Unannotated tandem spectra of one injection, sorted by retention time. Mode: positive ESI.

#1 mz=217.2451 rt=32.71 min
169.023:338 175.033:999 189.210:142 199.210:195

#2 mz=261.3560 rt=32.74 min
153.149:195 159.055:173 165.210:105 197.242:149 199.149:100 214.823:185 215.177:999 219.211:284 225.188:388 243.199:915

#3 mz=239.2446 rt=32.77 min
133.125:999 177.086:316 193.242:258 195.159:422 197.991:130

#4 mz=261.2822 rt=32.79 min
185.128:707 197.114:53 201.099:332 203.121:204 215.145:973 217.242:211 225.273:115 233.105:410 243.170:999 243.292:106

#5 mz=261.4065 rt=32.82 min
173.086:113 185.211:77 192.927:271 197.007:520 199.079:229 201.242:141 215.172:999 233.235:56 234.085:71 243.157:914

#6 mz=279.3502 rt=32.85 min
149.127:333 201.124:156 205.108:105 219.136:999 233.148:45 238.086:46 261.184:55

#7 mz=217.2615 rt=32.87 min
81.242:999 146.214:526 157.117:400 175.035:616

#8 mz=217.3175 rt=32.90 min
148.988:999 160.179:325 177.020:274 186.208:170

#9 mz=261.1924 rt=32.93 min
173.085:58 187.148:70 189.241:48 197.225:98 201.168:280 215.181:297 219.960:152 225.273:75 233.179:59 243.198:999

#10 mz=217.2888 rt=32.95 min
91.174:177 172.242:999 177.022:335

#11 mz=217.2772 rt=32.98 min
81.142:204 97.148:999 163.273:511 176.898:376

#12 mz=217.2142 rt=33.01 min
134.085:999 175.023:888 189.117:746 199.117:825

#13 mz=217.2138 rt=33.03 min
157.148:999 174.972:805 188.117:484

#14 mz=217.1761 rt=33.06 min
175.073:999 180.117:668 192.994:773 201.242:562

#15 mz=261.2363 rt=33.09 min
173.117:544 176.148:79 183.117:150 187.180:257 197.054:113 201.177:665 215.256:484 219.180:119 243.226:999

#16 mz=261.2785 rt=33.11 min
149.179:130 175.148:216 196.023:212 201.235:237 215.176:999 219.117:89 225.117:105 233.086:183 243.062:407 243.171:161

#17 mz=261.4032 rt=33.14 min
147.179:112 173.178:47 175.211:133 197.055:203 215.176:790 219.086:121 243.160:999

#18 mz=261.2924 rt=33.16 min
169.180:237 177.148:149 193.148:193 197.223:275 201.149:437 215.195:858 219.179:129 225.211:115 233.148:107 243.162:999

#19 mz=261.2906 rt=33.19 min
157.117:83 171.180:135 174.117:263 181.086:74 187.211:76 199.066:383 203.148:158 217.241:60 219.148:256 243.197:999

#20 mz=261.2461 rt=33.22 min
155.179:186 183.146:53 215.112:589 215.261:84 219.211:160 243.232:999 261.242:140

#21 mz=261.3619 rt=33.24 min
173.138:62 215.234:113 243.144:999

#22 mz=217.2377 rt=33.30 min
81.085:999 174.712:941 175.004:295 194.463:288

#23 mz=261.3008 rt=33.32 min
188.086:89 201.118:72 203.179:188 215.161:202 243.215:999

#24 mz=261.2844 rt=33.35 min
173.132:356 199.242:72 201.029:78 202.086:114 203.145:283 205.074:74 215.190:999 225.243:362 229.086:129 243.148:919

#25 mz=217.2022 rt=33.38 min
172.147:525 175.015:999 175.174:136 194.054:743

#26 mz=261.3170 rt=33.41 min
203.148:151 215.243:501 219.992:146 243.139:999

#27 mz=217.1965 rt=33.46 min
172.304:350 175.096:999 199.148:200

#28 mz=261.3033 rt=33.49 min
171.211:169 187.211:390 189.148:102 199.211:186 201.161:529 215.166:512 225.147:93 243.145:999

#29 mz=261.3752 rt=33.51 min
108.085:142 171.180:456 187.207:45 197.209:77 215.133:495 215.252:85 224.930:370 233.218:361 243.147:999

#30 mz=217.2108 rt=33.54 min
173.117:863 174.211:470 174.977:999 175.960:852 202.179:825

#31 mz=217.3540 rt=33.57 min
136.054:280 170.211:979 175.148:999 177.053:338

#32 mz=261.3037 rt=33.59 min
153.116:76 169.148:188 201.216:146 215.135:737 217.242:260 219.148:99 242.273:260 243.059:999 243.241:483

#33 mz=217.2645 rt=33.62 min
188.052:91 198.251:999

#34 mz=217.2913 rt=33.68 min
134.211:814 149.110:124 176.023:999

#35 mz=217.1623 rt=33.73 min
91.086:999 171.023:324 199.273:854

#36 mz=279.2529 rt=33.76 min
149.109:165 201.145:134 205.030:166 205.216:95 219.159:999

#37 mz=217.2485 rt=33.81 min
81.093:443 91.146:310 176.086:999 198.117:871

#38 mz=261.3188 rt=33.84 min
169.179:115 173.148:141 189.086:134 197.210:107 199.119:363 205.211:111 215.208:448 217.211:168 225.149:181 243.201:999

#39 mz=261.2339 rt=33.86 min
133.177:181 173.118:875 183.054:266 215.065:451 217.211:235 242.994:819 243.206:999

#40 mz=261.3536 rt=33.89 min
171.117:144 173.022:115 201.117:869 203.057:234 215.210:71 243.210:999

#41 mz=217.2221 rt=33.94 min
175.014:999 176.091:871 189.241:126 198.242:329

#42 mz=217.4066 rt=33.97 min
91.242:999 201.454:138

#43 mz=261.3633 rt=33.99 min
158.148:207 189.023:81 199.149:110 205.211:386 215.071:683 217.242:500 219.085:199 243.174:999

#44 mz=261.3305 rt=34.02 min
161.147:126 197.180:178 199.182:127 201.054:232 215.226:999 243.224:870

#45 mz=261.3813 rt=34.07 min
173.085:53 196.991:53 201.180:151 203.086:40 215.177:744 216.211:93 225.148:80 233.179:150 243.192:999

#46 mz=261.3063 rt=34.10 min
174.211:84 197.179:43 201.135:606 203.210:94 205.147:61 215.156:804 243.153:999

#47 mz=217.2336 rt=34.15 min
175.074:179 176.020:999

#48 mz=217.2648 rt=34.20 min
160.242:586 176.116:166 189.242:999

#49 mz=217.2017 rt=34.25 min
144.148:833 175.047:289 198.148:999

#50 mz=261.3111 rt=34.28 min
169.211:305 201.117:171 215.235:999 217.086:232 218.796:47 243.197:979

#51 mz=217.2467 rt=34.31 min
81.116:289 133.990:116 170.898:999 174.978:664 193.085:487

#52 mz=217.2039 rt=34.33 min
81.143:895 175.021:386 187.086:999

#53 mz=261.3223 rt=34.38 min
173.096:269 175.929:78 197.021:47 201.242:318 215.175:660 243.177:999

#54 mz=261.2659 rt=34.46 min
135.085:83 197.238:491 199.242:143 201.086:621 215.204:850 225.242:186 243.246:999

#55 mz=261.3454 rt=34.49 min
173.168:274 176.086:126 177.148:47 197.104:249 199.134:108 215.211:398 224.960:106 243.187:999

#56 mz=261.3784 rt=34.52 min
173.178:106 194.054:463 197.117:224 199.221:450 201.183:876 215.170:999 217.273:240 220.022:64 226.054:96 243.199:804

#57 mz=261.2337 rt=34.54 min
167.086:103 180.181:305 201.148:114 203.180:151 205.085:87 215.177:535 243.175:999

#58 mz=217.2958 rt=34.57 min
81.142:61 175.901:444 201.180:999

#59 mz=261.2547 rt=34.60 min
163.241:145 215.165:999 219.898:140 243.167:286

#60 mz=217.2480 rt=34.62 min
81.147:151 159.017:100 189.294:999 192.992:309

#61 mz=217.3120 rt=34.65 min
81.228:221 157.086:227 176.929:999

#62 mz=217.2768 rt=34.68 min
127.242:999 176.023:429 189.242:331

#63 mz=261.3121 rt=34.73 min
187.205:50 219.211:210 243.201:999

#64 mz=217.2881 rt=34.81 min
81.054:656 189.180:999 201.179:703

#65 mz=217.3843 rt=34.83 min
176.020:999

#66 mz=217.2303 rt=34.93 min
130.211:999 142.210:194 199.179:304

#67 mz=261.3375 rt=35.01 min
171.086:255 184.148:194 186.929:234 192.897:235 215.163:870 217.185:382 239.174:47 243.228:999

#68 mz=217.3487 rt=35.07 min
81.192:98 171.242:999 188.242:612

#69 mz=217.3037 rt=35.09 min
91.225:894 174.980:60 177.006:999

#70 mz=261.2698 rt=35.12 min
197.102:389 215.276:999 225.148:511 242.242:414 243.242:80

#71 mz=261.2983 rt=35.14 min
159.180:234 189.142:67 217.180:872 243.071:999

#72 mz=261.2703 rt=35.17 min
187.117:400 191.117:48 192.929:384 197.099:562 201.146:65 203.211:198 215.271:470 217.148:169 225.022:90 243.145:999

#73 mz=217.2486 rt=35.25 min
125.179:227 157.148:623 172.179:999 175.086:853

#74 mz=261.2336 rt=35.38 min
145.148:487 178.146:54 225.179:187 243.160:999

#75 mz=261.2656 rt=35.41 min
215.180:999

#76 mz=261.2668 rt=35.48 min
215.229:999 233.240:68 243.054:291

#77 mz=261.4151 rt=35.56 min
108.052:656 143.189:999 190.204:96 199.086:696 201.117:141 203.105:42 220.898:779 234.273:196 243.233:699

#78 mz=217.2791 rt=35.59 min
91.085:999

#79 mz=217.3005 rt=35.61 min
81.048:57 109.241:192 203.273:999

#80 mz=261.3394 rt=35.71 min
155.179:563 194.052:101 197.115:73 201.180:478 215.114:999 217.148:120 243.207:285

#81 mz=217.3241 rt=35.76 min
80.771:999

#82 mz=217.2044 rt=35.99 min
81.106:146 130.211:999

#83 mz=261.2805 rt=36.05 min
160.054:463 173.117:622 197.117:999 201.086:494 215.141:708 243.147:615

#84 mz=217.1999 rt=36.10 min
81.114:572 170.242:999

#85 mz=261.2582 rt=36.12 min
159.104:67 177.148:711 197.085:454 201.145:270 231.235:99 243.102:999 243.220:147

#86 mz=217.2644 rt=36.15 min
81.174:999

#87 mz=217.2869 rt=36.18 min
63.367:572 81.106:265 175.086:810 186.086:999

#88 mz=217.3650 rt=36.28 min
91.241:811 176.023:999

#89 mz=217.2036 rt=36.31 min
175.992:999

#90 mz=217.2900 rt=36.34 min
81.124:999 149.079:41

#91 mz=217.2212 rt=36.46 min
91.082:999 189.116:235

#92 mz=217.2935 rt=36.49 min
81.165:999

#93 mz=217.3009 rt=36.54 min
80.804:999 91.086:616

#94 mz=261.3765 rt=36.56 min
187.011:275 213.021:999 243.177:964

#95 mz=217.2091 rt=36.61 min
81.145:349 170.211:999

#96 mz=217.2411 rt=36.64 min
149.023:999 156.989:137

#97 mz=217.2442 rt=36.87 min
81.097:307 149.023:999

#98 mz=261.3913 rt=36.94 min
201.148:863 225.236:159 233.209:376 243.211:999

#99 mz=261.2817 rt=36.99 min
192.117:341 215.210:342 242.242:428 243.161:999

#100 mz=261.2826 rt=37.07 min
171.242:606 229.242:197 243.180:999

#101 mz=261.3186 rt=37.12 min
175.117:299 201.148:515 203.051:63 215.148:558 243.043:999

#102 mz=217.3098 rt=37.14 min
81.199:999 158.992:508

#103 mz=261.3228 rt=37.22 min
107.989:377 149.148:999 190.112:58 214.986:83 219.272:637

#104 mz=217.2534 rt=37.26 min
157.242:430 176.035:999

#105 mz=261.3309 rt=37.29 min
203.210:174 215.177:53 243.107:999 243.214:322

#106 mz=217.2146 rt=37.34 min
143.055:224 149.022:999

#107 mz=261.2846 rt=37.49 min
215.114:773 243.145:999

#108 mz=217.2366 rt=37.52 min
81.023:714 146.242:999

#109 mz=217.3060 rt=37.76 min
159.179:999

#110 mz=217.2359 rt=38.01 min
81.143:999

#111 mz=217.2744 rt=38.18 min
175.086:999 176.147:179

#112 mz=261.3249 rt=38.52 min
179.242:999

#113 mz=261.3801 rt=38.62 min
132.805:999

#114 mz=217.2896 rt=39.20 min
159.085:999 186.303:804

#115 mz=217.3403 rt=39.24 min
81.127:86 175.898:999

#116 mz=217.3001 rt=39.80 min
81.176:611 131.367:999

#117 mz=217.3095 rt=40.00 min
159.010:999

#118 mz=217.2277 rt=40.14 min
81.208:999

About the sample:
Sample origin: Chlosyne lacinia
Study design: Plant-insect interaction between Tithonia diversifolia and the butterfly Chlosyne lacinia was profiled by untargeted LC-MS/MS. Extracts of plant leaves and of insect feces, larvae, pupae, butterflies and eggs were compared to follow how plant metabolites are processed.
Extract: methanol:water 7:3
Method: positive mode, ion trap
Material: pupae
Title: C.lacinia e T. diversifolia
Tags: LC-MS, Chlosyne lacinia, Tithonia diversifolia
Accession: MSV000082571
